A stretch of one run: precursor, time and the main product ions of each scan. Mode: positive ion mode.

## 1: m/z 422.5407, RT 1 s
over 50%:
131.0003 149.0114 167.0224
up to 15%:
277.0578 316.9423

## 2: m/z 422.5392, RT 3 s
over 50%:
131.0021 149.0108 167.0235
15 to 50%:
189.0043 246.9980 393.9603

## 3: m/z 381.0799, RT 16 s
over 50%:
203.0531
15 to 50%:
381.0813
up to 15%:
170.0328 192.0475 200.0463 201.0130 201.0523 202.0583 205.0677 219.0226

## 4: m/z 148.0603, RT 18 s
over 50%:
84.0432
15 to 50%:
82.0621 100.0742
up to 15%:
67.0407 80.0468 83.0480 85.0269 85.0464 101.0782 102.0531

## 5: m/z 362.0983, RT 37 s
over 50%:
203.0526
15 to 50%:
85.0264 127.0380 185.0423 278.1144 304.0932
up to 15%:
145.0497 200.0460 219.0183 260.1049

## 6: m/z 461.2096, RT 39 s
over 50%:
242.0997
15 to 50%:
200.0445 201.0520
up to 15%:
127.0373 145.0495 191.0370 192.0474 243.1029 281.0634 282.0772

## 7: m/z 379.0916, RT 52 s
over 50%:
203.0527
15 to 50%:
191.0402 200.0446 201.0515
up to 15%:
85.0280 138.0342 155.0269 156.0355 161.0297 171.0413

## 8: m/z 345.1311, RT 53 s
over 50%:
345.1322
15 to 50%:
132.0437 259.1207 284.1156 302.1245 327.1222
up to 15%:
151.0618 194.0699 232.1057 257.1057

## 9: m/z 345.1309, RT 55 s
over 50%:
327.1204 345.1320
15 to 50%:
132.0445 151.0621 259.1209 284.1159 302.1272
up to 15%:
134.0582 195.0751 260.1242

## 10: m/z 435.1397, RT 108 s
over 50%:
151.0392 303.0872
15 to 50%:
304.0899
up to 15%:
123.0422 139.0388 147.0443 152.0430 165.0542 181.0516 189.0090

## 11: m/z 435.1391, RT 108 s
over 50%:
151.0399 303.0876
up to 15%:
123.0424 139.0379 147.0420 152.0420 158.9957 165.0560 181.0494 304.0934

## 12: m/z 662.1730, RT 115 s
over 50%:
145.0606
15 to 50%:
211.0724 264.0323 660.1718
up to 15%:
146.0641 195.0109 199.0722 274.1037 393.0752 585.1418

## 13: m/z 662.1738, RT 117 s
over 50%:
145.0607
15 to 50%:
211.0719 264.0329 660.1724
up to 15%:
146.0641 195.0123 199.0728 274.1053 393.0753 585.1382

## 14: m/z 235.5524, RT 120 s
over 50%:
163.0395
15 to 50%:
117.0332 135.0438 136.0607 145.0283 161.0123 231.0183
up to 15%:
89.0380 189.0075 203.0256

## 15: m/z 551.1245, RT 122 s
over 50%:
163.0393
up to 15%:
135.0441 145.0278 164.0427 231.0178 273.0297 393.0484 405.0723 411.0614 429.0715

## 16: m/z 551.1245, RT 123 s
over 50%:
163.0391
up to 15%:
135.0439 145.0285 164.0424 231.0179 249.0295 273.0290 393.0502 411.0598 429.0716

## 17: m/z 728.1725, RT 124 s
over 50%:
163.0391 377.0850
up to 15%:
164.0423 355.1035 374.0778 375.1267 378.0887 411.0632 429.0731 585.1143

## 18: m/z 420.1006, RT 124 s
over 50%:
163.0390
up to 15%:
135.0442 145.0291 164.0423 231.0191 249.0275 255.0209 273.0291 393.0493 411.0600

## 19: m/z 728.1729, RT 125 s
over 50%:
163.0393 377.0854
up to 15%:
164.0422 355.1038 374.0769 375.1273 378.0889 411.0610 429.0717 585.1141

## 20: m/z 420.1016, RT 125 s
over 50%:
163.0390
up to 15%:
135.0444 145.0275 164.0433 231.0179 249.0297 255.0174 273.0291 393.0529 411.0605

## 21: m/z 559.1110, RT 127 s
over 50%:
163.0392 377.0848
15 to 50%:
409.0216
up to 15%:
135.0462 145.0287 164.0438 203.0517 205.0699 378.0895 378.9922

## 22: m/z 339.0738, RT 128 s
over 50%:
163.0393
15 to 50%:
135.0436 273.0290
up to 15%:
98.9743 143.0022 161.0130 164.0430 219.0188 237.0280 255.0177

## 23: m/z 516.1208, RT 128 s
over 50%:
163.0388
15 to 50%:
429.0689
up to 15%:
135.0447 145.0266 164.0423 231.0173 249.0241 273.0277 411.0598 412.0692

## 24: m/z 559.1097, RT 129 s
over 50%:
163.0392
15 to 50%:
377.0856 409.0228
up to 15%:
145.0285 164.0419 203.0560 205.0698 378.0895 378.9883 410.0269

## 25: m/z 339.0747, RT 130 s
over 50%:
163.0385
15 to 50%:
135.0435 237.0296 273.0289
up to 15%:
145.0273 164.0426 201.0064 219.0173 231.0194 255.0213

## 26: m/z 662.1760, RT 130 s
over 50%:
307.0800 377.0853
15 to 50%:
145.0608 185.0421 378.0901
up to 15%:
163.0392 211.0720 264.0328 308.0829 622.0298

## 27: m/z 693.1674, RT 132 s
over 50%:
163.0391
15 to 50%:
374.0764
up to 15%:
164.0425 411.0589 429.0693 430.0722 551.1257 551.6328 567.1052 585.1119

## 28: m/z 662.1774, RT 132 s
over 50%:
307.0799 377.0854
15 to 50%:
145.0601 163.0393 185.0429 378.0896
up to 15%:
145.0277 264.0331 308.0834 622.0302

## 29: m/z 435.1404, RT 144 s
over 50%:
151.0392 303.0872
15 to 50%:
123.0431
up to 15%:
139.0388 147.0438 152.0423 165.0540 181.0477 193.0508 304.0901

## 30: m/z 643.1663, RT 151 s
over 50%:
203.0341 227.0336 281.0455
15 to 50%:
201.0539 239.0349 245.0447 257.0456 299.0578 433.0945 451.1028

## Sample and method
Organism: Malus domestica
Mass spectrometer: maXis
Method: maXis Impact HD, C18, positive
Strain: Newtown Pippin
Extract: ethanol-water (9:1)
Material: apple cider
Repository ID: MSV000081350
